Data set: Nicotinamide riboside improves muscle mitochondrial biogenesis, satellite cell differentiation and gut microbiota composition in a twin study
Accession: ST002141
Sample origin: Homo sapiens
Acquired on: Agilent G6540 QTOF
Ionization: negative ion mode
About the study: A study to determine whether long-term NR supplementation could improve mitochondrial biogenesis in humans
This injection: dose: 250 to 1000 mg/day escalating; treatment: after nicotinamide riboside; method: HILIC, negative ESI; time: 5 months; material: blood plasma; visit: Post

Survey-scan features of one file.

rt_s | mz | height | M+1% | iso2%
126 | 468.999 | 8.1e2 | - | -
127 | 582.998 | 1.2e3 | - | -
127 | 642.996 | 9.5e2 | - | -
127 | 342.986 | 1.0e3 | - | -
127 | 262.993 | 9.6e2 | - | -
127 | 574.996 | 8.4e2 | - | -
128 | 324.995 | 1.2e3 | - | -
128 | 256.986 | 1.2e3 | - | -
128 | 394.990 | 1.1e3 | - | -
128 | 670.993 | 1.0e3 | - | -
128 | 420.997 | 9.4e2 | - | -
128 | 603.000 | 9.3e2 | - | -
128 | 415.002 | 8.9e2 | - | -
128 | 757.003 | 8.8e2 | - | -
128 | 785.007 | 8.5e2 | - | -
128 | 502.992 | 1.2e3 | - | -
128 | 618.996 | 1.1e3 | - | -
128 | 474.996 | 1.0e3 | - | -
128 | 341.002 | 9.2e2 | - | -
128 | 322.996 | 8.9e2 | - | -
128 | 435.002 | 8.8e2 | - | -
129 | 498.999 | 1.2e3 | - | -
129 | 737.002 | 9.5e2 | - | -
129 | 590.999 | 9.4e2 | - | -
129 | 463.002 | 9.1e2 | - | -
129 | 386.989 | 8.8e2 | - | -
129 | 711.002 | 8.1e2 | - | -
130 | 538.996 | 1.1e3 | - | -
130 | 426.986 | 1.1e3 | - | -
130 | 744.998 | 9.8e2 | - | -
130 | 352.991 | 9.8e2 | - | -
130 | 292.988 | 9.1e2 | - | -
130 | 496.996 | 8.8e2 | - | -
130 | 571.001 | 8.2e2 | - | -
130 | 455.003 | 1.3e3 | - | -
130 | 458.990 | 1.0e3 | - | -
130 | 578.992 | 9.5e2 | - | -
130 | 705.001 | 9.2e2 | - | -
130 | 113.989 | 8.4e2 | - | -
131 | 314.995 | 1.0e3 | - | -
131 | 404.998 | 9.5e2 | - | -
131 | 236.981 | 9.0e2 | - | -
131 | 809.006 | 8.6e2 | - | -
131 | 316.991 | 8.5e2 | - | -
131 | 240.989 | 8.4e2 | - | -
131 | 218.989 | 1.3e3 | - | -
131 | 476.994 | 1.1e3 | - | -
131 | 391.001 | 1.0e3 | - | -
131 | 500.996 | 9.8e2 | - | -
131 | 849.008 | 8.6e2 | - | -
131 | 743.006 | 8.5e2 | - | -
131 | 674.999 | 8.4e2 | - | -
132 | 697.002 | 9.8e2 | - | -
132 | 725.001 | 9.7e2 | - | -
132 | 484.991 | 8.7e2 | - | -
133 | 370.997 | 1.1e3 | - | -
133 | 340.997 | 1.1e3 | - | -
133 | 564.994 | 8.7e2 | - | -
133 | 382.997 | 1.2e3 | - | -
133 | 368.987 | 1.2e3 | - | -
133 | 424.989 | 9.8e2 | - | -
133 | 510.996 | 9.6e2 | - | -
133 | 423.002 | 8.8e2 | - | -
133 | 576.994 | 8.5e2 | - | -
133 | 304.989 | 8.4e2 | - | -
133 | 396.991 | 8.3e2 | - | -
134 | 505.002 | 1.1e3 | - | -
134 | 532.996 | 1.0e3 | - | -
134 | 438.994 | 9.9e2 | - | -
134 | 727.005 | 9.0e2 | - | -
134 | 489.000 | 1.0e3 | - | -
134 | 407.000 | 9.6e2 | - | -
134 | 791.004 | 9.1e2 | - | -
135 | 468.992 | 1.0e3 | - | -
135 | 344.982 | 9.4e2 | - | -
135 | 486.998 | 8.1e2 | - | -
136 | 512.997 | 1.0e3 | - | -
136 | 669.002 | 1.0e3 | - | -
136 | 736.998 | 8.9e2 | - | -
136 | 474.997 | 8.5e2 | - | -
136 | 394.985 | 1.1e3 | - | -
136 | 567.001 | 1.0e3 | - | -
136 | 545.000 | 9.3e2 | - | -
136 | 550.999 | 8.4e2 | - | -
136 | 297.000 | 8.2e2 | - | -
137 | 615.002 | 1.1e3 | - | -
137 | 552.997 | 1.1e3 | - | -
137 | 548.999 | 1.0e3 | - | -
137 | 180.990 | 9.3e2 | - | -
137 | 259.002 | 8.8e2 | - | -
137 | 494.998 | 8.6e2 | - | -
138 | 619.003 | 1.1e3 | - | -
138 | 871.010 | 1.0e3 | - | -
138 | 448.995 | 9.2e2 | - | -
138 | 424.997 | 8.9e2 | - | -
138 | 306.996 | 8.6e2 | - | -
138 | 518.996 | 8.5e2 | - | -
138 | 350.994 | 1.2e3 | - | -
138 | 400.994 | 1.1e3 | - | -
138 | 444.995 | 1.0e3 | - | -
